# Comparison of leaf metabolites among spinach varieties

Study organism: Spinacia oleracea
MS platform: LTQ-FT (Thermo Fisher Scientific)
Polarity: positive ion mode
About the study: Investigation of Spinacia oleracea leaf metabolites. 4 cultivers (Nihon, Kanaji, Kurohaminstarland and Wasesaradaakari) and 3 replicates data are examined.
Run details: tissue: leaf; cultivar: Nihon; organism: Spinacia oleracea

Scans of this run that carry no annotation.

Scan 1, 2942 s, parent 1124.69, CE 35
{"m_z": [1106.61,1096.55,1067.58,1066.51,1062.77,1038.68,995.67,994.79,899.62,864.57],
 "h": [25,4,1,100,2,4,5,1,1,2]}

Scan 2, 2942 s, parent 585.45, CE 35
{"m_z": [567.35,549.39,529.37,515.31,511.44,501.28,493.35,489.30,487.30,475.43,473.46,461.36,447.40,405.28,395.30,369.26,355.24,341.37,335.23,313.31,309.33,241.30],
 "h": [100,7,9,8,23,9,61,5,5,27,7,7,5,5,5,6,5,5,5,5,5,5]}

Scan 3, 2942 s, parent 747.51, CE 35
{"m_z": [729.45,724.67,711.41,627.29,601.54,585.48,575.19,565.47,548.55,547.82,538.95,501.46,498.05,497.16,495.24,493.28,479.34,470.02,334.40,313.43,271.47,209.97],
 "h": [42,21,23,15,7,100,8,7,6,9,6,6,6,8,13,5,6,10,9,6,5,7]}

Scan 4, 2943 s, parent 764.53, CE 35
{"m_z": [758.74,749.24,747.49,746.67,745.58,729.36,727.89,721.46,717.61,686.53,684.43,647.51,623.04,585.42,567.25,566.13,553.40,479.17,451.45,405.47,309.21,307.21],
 "h": [6,4,11,9,11,4,14,5,6,5,4,10,11,100,12,4,4,4,4,4,3,5]}

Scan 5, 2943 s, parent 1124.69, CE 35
{"m_z": [1106.65,1096.54,1067.66,1066.62,1065.97,1038.63,995.71,994.74,949.61,899.53,864.53,863.62],
 "h": [30,5,2,100,18,4,6,2,1,2,2,1]}

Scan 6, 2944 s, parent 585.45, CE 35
{"m_z": [567.38,549.29,539.35,529.40,515.41,511.39,501.46,493.35,489.35,487.33,475.44,461.40,443.39,437.43,405.38,395.26,391.30,355.42,335.32,327.32,323.32,307.29],
 "h": [100,7,5,9,12,31,6,60,7,9,21,7,6,6,8,6,6,6,6,5,6,8]}

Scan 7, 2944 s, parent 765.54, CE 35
{"m_z": [747.64,746.75,719.50,661.18,640.80,603.29,591.19,586.40,585.14,568.57,567.08,554.11,553.46,540.28,531.26,515.28,490.45,436.95,434.31,431.58,351.24,335.20],
 "h": [24,11,20,27,22,11,13,100,9,50,15,16,77,11,8,9,9,12,9,25,8,14]}

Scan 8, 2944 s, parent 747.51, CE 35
{"m_z": [730.38,729.20,721.02,716.54,711.20,675.77,675.12,663.32,656.90,606.61,595.20,585.43,583.59,554.09,523.44,497.17,491.06,467.10,436.99,405.30,355.55,304.14],
 "h": [12,67,19,11,23,15,25,11,30,14,11,100,17,44,11,61,12,28,18,12,16,13]}

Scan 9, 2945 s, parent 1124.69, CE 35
{"m_z": [1106.59,1096.67,1067.66,1066.63,1065.69,1062.73,1038.66,995.60,994.83,949.73,899.59,864.58],
 "h": [27,4,1,100,12,1,4,7,2,1,1,2]}

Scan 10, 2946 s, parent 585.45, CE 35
{"m_z": [567.41,557.40,549.40,529.36,515.37,511.34,501.34,497.37,493.41,489.38,487.27,475.46,473.41,461.32,447.40,409.36,405.33,395.31,355.34,337.26,335.35,309.31],
 "h": [100,7,6,7,8,21,10,5,53,9,7,22,7,7,5,5,5,5,6,6,7,7]}

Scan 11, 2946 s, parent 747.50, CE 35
{"m_z": [730.62,729.65,728.91,711.49,644.24,639.35,606.44,599.67,585.51,583.31,553.28,547.46,497.44,496.55,493.31,487.25,479.62,415.47,409.45,352.41,347.17,241.23],
 "h": [9,11,32,19,6,7,8,7,100,15,30,11,22,6,6,8,10,9,10,6,6,7]}

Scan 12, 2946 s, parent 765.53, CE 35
{"m_z": [747.15,722.14,719.28,707.48,704.71,656.15,610.59,609.26,604.20,586.47,585.75,581.55,568.52,567.56,515.38,502.17,493.83,486.17,483.30,421.80,336.36,308.41],
 "h": [39,19,25,13,23,10,11,19,10,100,31,10,18,10,19,19,9,12,10,16,10,10]}

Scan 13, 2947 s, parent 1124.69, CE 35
{"m_z": [1106.58,1096.54,1067.62,1066.60,1065.87,1062.67,1038.57,995.70,994.79,949.52,899.64,864.45],
 "h": [30,3,2,100,12,2,4,7,2,1,2,3]}

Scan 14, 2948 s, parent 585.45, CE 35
{"m_z": [567.40,549.41,529.43,515.29,511.39,501.36,493.32,489.41,487.46,475.36,473.34,461.49,395.37,381.49,341.30,337.19,335.26,309.27,307.32,305.18,251.24,213.31],
 "h": [100,7,6,6,22,10,57,4,9,31,6,7,7,7,5,5,10,6,6,4,4,6]}

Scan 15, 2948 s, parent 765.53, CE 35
{"m_z": [755.66,749.88,747.40,737.57,730.22,722.25,640.48,638.68,634.94,631.46,591.57,586.40,585.51,568.64,567.69,553.10,540.30,502.31,487.39,435.29,419.48,231.04],
 "h": [14,12,29,10,15,10,11,13,17,10,10,100,15,15,12,30,10,25,25,11,12,10]}

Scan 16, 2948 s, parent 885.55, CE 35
{"m_z": [857.55,825.65,607.28,579.30,575.27,547.21],
 "h": [18,2,100,5,2,57]}

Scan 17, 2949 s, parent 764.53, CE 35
{"m_z": [746.71,704.14,636.19,623.58,601.94,585.48,567.54,553.42,500.64,497.25,489.15,487.07,480.25,475.24,468.30,463.51,461.26,437.50,435.49,335.48,329.05,259.09],
 "h": [8,3,3,8,4,100,9,4,3,3,3,4,3,3,4,3,7,5,4,10,6,3]}

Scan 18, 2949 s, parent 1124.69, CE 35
{"m_z": [1106.63,1096.72,1067.50,1066.51,1062.64,1038.66,995.56,994.47,949.59,899.53,864.52],
 "h": [24,3,2,100,2,3,7,1,1,1,2]}

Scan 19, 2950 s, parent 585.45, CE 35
{"m_z": [567.46,543.29,529.34,515.38,511.33,503.46,501.40,493.41,489.37,487.38,475.29,473.35,461.35,447.12,395.32,341.30,333.18,309.25,307.22,259.37,187.23,185.30],
 "h": [100,4,7,6,23,5,6,55,5,7,25,6,7,5,4,5,5,5,5,4,5,5]}

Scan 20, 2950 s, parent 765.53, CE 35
{"m_z": [747.80,739.90,730.19,722.38,719.55,705.38,586.52,585.63,553.22,543.41,539.23,522.32,519.37,508.25,494.62,491.41,475.41,468.17,433.27,385.46,374.63,335.57],
 "h": [12,8,14,10,14,13,100,43,44,10,8,10,10,11,10,17,13,9,12,9,14,10]}

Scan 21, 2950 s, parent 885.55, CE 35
{"m_z": [857.56,607.16,579.29,575.23,547.33],
 "h": [18,100,4,3,62]}

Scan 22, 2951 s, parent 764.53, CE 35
{"m_z": [746.50,745.45,734.24,731.05,729.39,727.91,721.86,705.29,623.26,607.85,590.65,585.99,585.37,569.22,567.35,553.40,529.44,511.30,463.11,424.21,334.95,333.67],
 "h": [4,3,3,4,6,6,4,3,3,4,4,5,100,4,19,16,5,3,4,4,6,4]}

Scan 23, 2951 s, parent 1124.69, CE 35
{"m_z": [1106.66,1096.66,1067.63,1066.51,1062.73,1038.70,995.58,994.88,899.12,864.54],
 "h": [24,4,2,100,2,3,6,1,1,2]}

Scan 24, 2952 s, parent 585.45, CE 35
{"m_z": [567.50,549.46,529.30,515.39,511.40,493.49,489.41,487.28,475.42,473.32,461.37,447.27,395.35,381.36,369.29,365.31,337.31,335.29,323.19,309.17,305.22,213.33],
 "h": [100,7,9,6,22,51,8,10,24,6,7,7,6,7,5,5,6,9,5,8,5,6]}

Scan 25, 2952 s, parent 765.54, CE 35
{"m_z": [747.54,719.52,707.35,664.54,641.53,631.32,626.19,624.62,586.44,585.58,572.84,568.36,553.38,511.55,491.01,488.48,487.18,453.16,417.27,311.11,307.25,223.15],
 "h": [15,9,20,9,7,14,19,19,100,26,33,13,17,11,12,10,29,13,7,16,16,8]}

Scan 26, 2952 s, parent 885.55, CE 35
{"m_z": [857.68,857.05,825.44,607.24,579.24,575.24,547.24],
 "h": [15,1,1,100,5,2,55]}

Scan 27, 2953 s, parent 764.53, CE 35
{"m_z": [747.59,746.74,742.21,736.37,729.36,721.29,705.30,700.64,669.36,667.33,666.69,623.47,585.42,567.48,565.59,468.94,457.32,355.13,337.43,335.14,309.59,297.11],
 "h": [11,27,8,7,9,19,7,10,10,8,7,20,100,31,9,7,7,8,25,15,6,9]}

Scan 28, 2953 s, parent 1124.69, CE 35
{"m_z": [1106.64,1096.66,1067.45,1066.53,1062.61,1038.62,995.65,994.69,949.54,899.63,864.43],
 "h": [26,3,2,100,1,4,6,1,1,1,2]}

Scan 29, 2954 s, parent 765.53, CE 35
{"m_z": [763.02,733.53,722.31,721.18,719.41,657.51,639.89,638.56,626.35,624.63,622.97,586.37,585.37,558.83,553.35,540.17,539.46,501.56,480.63,389.29,336.54,306.28],
 "h": [13,12,31,23,19,17,26,23,17,25,16,100,13,29,90,13,14,13,13,18,18,13]}

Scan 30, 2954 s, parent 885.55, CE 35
{"m_z": [857.51,825.56,607.18,579.25,575.16,547.18],
 "h": [17,1,100,5,3,59]}

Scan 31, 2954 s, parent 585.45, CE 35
{"m_z": [567.48,549.22,529.25,515.55,511.49,501.39,493.39,489.31,487.38,475.44,473.38,461.29,405.29,395.42,393.40,381.20,341.44,337.28,335.38,309.38,299.41,257.30],
 "h": [100,6,6,8,22,7,59,5,9,23,5,11,6,6,5,5,10,8,6,5,5,5]}

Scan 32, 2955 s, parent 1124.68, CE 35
{"m_z": [1106.65,1105.87,1096.62,1067.63,1066.66,1065.83,1062.70,1038.64,995.63,994.58,864.52],
 "h": [24,5,5,1,100,28,1,3,7,2,2]}

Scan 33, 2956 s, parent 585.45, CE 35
{"m_z": [567.40,549.47,529.45,515.42,511.38,501.35,493.45,489.29,487.29,475.40,473.39,461.34,457.34,447.33,419.45,413.35,381.32,355.42,337.24,333.31,309.30,213.26],
 "h": [100,11,7,7,28,9,53,6,5,25,7,10,5,6,5,5,5,6,5,5,7,5]}

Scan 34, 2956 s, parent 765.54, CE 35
{"m_z": [747.61,746.91,739.60,729.08,722.49,715.38,654.35,624.23,601.33,586.50,585.64,568.51,557.24,554.50,553.33,515.30,513.03,502.49,491.03,484.25,398.52,296.94],
 "h": [27,53,15,13,40,20,13,61,13,100,97,11,12,35,27,17,23,13,12,15,13,13]}

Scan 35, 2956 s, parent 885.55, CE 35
{"m_z": [857.49,825.45,607.19,579.25,575.32,547.23],
 "h": [16,1,100,5,2,57]}

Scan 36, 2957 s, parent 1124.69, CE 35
{"m_z": [1106.57,1096.79,1096.15,1067.65,1066.64,1065.96,1062.74,1038.64,1022.61,995.64,994.58,949.69,899.01,882.48,864.49],
 "h": [27,3,1,2,100,19,2,4,1,7,1,2,1,1,3]}

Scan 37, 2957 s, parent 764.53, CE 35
{"m_z": [746.31,743.51,721.36,711.30,694.36,670.65,647.86,623.30,603.67,585.34,567.36,553.42,552.29,549.37,513.42,504.29,500.44,455.16,447.40,442.58,309.01,307.38],
 "h": [8,4,19,6,4,4,8,7,4,100,20,9,4,5,11,4,5,5,6,12,8,4]}

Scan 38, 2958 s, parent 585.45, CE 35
{"m_z": [567.38,549.44,529.39,515.34,511.50,501.45,493.38,489.31,487.29,475.43,473.41,461.34,423.34,395.38,393.37,369.37,355.36,333.24,307.28,299.24,241.27,213.28],
 "h": [100,11,8,9,21,8,54,6,7,23,5,8,5,7,5,6,5,6,7,5,5,6]}

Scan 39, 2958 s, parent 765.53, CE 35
{"m_z": [747.60,730.47,722.53,683.47,671.35,649.10,595.52,586.48,585.37,554.90,554.01,553.36,535.14,519.32,502.27,499.47,491.54,487.42,486.55,476.37,469.27,434.28],
 "h": [30,19,15,13,12,12,13,100,34,13,35,20,17,11,13,24,28,13,33,14,12,11]}

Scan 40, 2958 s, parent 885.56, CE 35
{"m_z": [857.57,607.19,579.18,575.29,547.20],
 "h": [17,100,5,2,54]}

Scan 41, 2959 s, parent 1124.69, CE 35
{"m_z": [1106.58,1096.66,1067.49,1066.60,1065.98,1062.67,1038.58,995.58,949.64,912.61,899.37,882.45,864.51],
 "h": [31,4,2,100,23,2,5,6,2,1,1,1,2]}

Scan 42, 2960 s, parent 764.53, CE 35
{"m_z": [746.40,728.42,721.14,719.16,688.13,629.45,625.43,624.26,623.45,601.65,585.51,567.47,556.27,515.29,511.74,505.65,504.47,503.54,500.89,455.43,375.39,287.28],
 "h": [17,27,44,13,7,8,11,7,11,10,100,24,7,8,7,9,7,11,8,9,17,8]}

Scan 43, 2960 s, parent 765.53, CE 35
{"m_z": [751.18,747.75,722.54,716.38,694.24,687.26,626.49,618.31,609.53,586.52,585.80,568.48,554.36,553.31,515.23,497.56,491.46,487.32,468.99,464.83,442.81,336.40],
 "h": [18,12,11,14,9,33,13,11,8,100,25,22,31,56,33,11,12,12,9,13,14,12]}

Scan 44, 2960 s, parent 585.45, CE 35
{"m_z": [567.39,549.29,529.42,515.39,511.52,501.43,493.43,487.37,475.40,473.38,461.36,419.36,409.33,395.49,381.33,337.30,335.30,333.27,327.42,323.35,309.29,307.26],
 "h": [100,8,8,7,21,7,60,10,27,8,7,5,5,6,6,5,7,5,5,6,7,6]}

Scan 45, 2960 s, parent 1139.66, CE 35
{"m_z": [1121.53,1111.46,1082.52,1081.54,1053.58,1010.62,914.61,879.42],
 "h": [37,3,2,100,3,4,1,1]}

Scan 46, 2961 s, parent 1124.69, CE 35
{"m_z": [1106.59,1096.63,1067.69,1066.51,1062.68,1038.61,995.61,994.74,949.64,899.50,864.47],
 "h": [24,4,1,100,1,3,6,1,1,1,2]}

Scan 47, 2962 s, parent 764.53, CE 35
{"m_z": [755.09,746.07,728.34,727.68,721.43,654.37,605.54,601.56,585.44,574.60,567.40,539.64,517.26,513.17,503.03,501.40,491.27,443.26,405.46,335.23,272.29,233.76],
 "h": [8,18,4,5,20,4,4,8,100,4,14,5,6,8,9,5,6,5,10,5,4,4]}

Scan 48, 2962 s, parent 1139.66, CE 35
{"m_z": [1121.58,1111.61,1082.62,1081.56,1053.61,1010.65,914.54],
 "h": [39,2,2,100,3,4,1]}

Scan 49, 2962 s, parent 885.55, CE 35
{"m_z": [857.69,857.07,825.64,607.24,606.63,579.29,575.30,547.27],
 "h": [16,1,1,100,10,4,4,63]}

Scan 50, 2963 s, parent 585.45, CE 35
{"m_z": [567.43,549.47,529.42,515.39,511.46,501.44,493.41,489.45,487.51,475.40,473.29,461.35,459.29,457.42,395.35,391.35,389.29,381.36,377.49,369.43,297.45,201.30],
 "h": [100,5,8,6,19,7,41,5,4,16,6,7,4,6,6,4,4,5,5,5,5,4]}

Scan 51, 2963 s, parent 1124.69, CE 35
{"m_z": [1106.58,1096.63,1067.63,1066.60,1065.88,1062.69,1038.68,995.56,994.51,949.55,899.64,864.42],
 "h": [28,4,2,100,14,2,4,8,1,1,2,2]}

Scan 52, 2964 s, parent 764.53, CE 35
{"m_z": [746.19,729.49,721.40,710.53,670.16,666.34,648.40,647.44,636.49,601.62,594.67,593.10,585.43,569.44,524.27,511.67,504.51,499.53,493.20,475.80,367.31,241.53],
 "h": [29,8,41,10,9,8,8,11,11,17,11,27,100,7,9,12,11,11,8,10,7,8]}

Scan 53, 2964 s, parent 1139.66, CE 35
{"m_z": [1121.58,1111.55,1082.56,1081.58,1053.48,1010.55,914.55,879.34],
 "h": [38,3,2,100,3,4,1,1]}

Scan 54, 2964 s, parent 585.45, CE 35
{"m_z": [567.35,549.47,529.28,515.39,511.42,501.31,493.35,487.37,475.44,473.26,461.41,447.42,443.48,423.40,405.21,391.31,383.39,369.36,337.37,335.34,333.18,305.33],
 "h": [100,8,8,9,23,6,54,10,27,6,8,6,5,4,4,4,4,5,5,6,5,5]}

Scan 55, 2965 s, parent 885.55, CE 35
{"m_z": [857.52,607.16,579.32,575.35,547.26],
 "h": [17,100,5,3,56]}

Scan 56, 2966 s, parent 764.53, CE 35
{"m_z": [746.84,746.06,729.25,728.31,721.42,716.47,636.60,630.30,623.59,595.47,585.45,583.45,513.39,512.38,511.38,503.30,487.41,486.20,475.58,457.23,455.39,241.30],
 "h": [16,27,11,11,21,6,5,12,9,7,100,5,6,6,12,7,14,11,8,10,19,10]}

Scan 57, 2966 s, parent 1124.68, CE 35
{"m_z": [1106.62,1105.62,1096.66,1095.70,1067.38,1066.58,1065.57,1062.64,1038.73,1037.61,995.57,994.54,899.53,898.54,864.48,863.51],
 "h": [26,10,3,2,1,100,47,1,4,2,7,4,1,1,2,2]}

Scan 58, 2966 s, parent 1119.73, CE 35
{"m_z": [1093.04,1091.57,1090.80,1090.03,1062.62,1061.72,1023.71,1009.66,1008.58,995.71,994.63,983.47,971.55,962.50,958.48,955.48,865.67,780.50,752.12,744.36,588.42,558.30],
 "h": [30,100,89,33,34,38,32,34,32,36,34,51,28,45,28,32,30,35,28,94,83,58]}

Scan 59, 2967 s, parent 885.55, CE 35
{"m_z": [857.58,825.65,607.18,579.29,575.23,547.22],
 "h": [18,1,100,4,3,52]}

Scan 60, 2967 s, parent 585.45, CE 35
{"m_z": [567.42,549.53,529.35,515.35,511.44,501.42,493.41,489.25,487.36,475.42,473.50,461.41,447.31,395.45,381.34,355.33,337.31,335.45,333.40,323.42,309.39,213.29],
 "h": [100,5,8,5,18,10,49,5,7,22,5,7,6,9,5,5,7,5,5,7,6,5]}

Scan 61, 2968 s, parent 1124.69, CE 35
{"m_z": [1106.71,1106.09,1096.64,1067.67,1066.64,1065.84,1062.68,1038.65,995.62,994.59,949.72,899.58,864.45,863.50],
 "h": [22,11,4,1,100,33,2,4,8,2,1,1,2,1]}

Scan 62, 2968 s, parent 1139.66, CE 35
{"m_z": [1122.54,1121.61,1111.58,1082.72,1081.54,1053.55,1010.46,914.34,879.35],
 "h": [1,39,3,1,100,3,5,1,1]}

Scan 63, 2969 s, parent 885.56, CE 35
{"m_z": [857.59,607.18,579.25,575.18,547.24],
 "h": [19,100,5,3,59]}
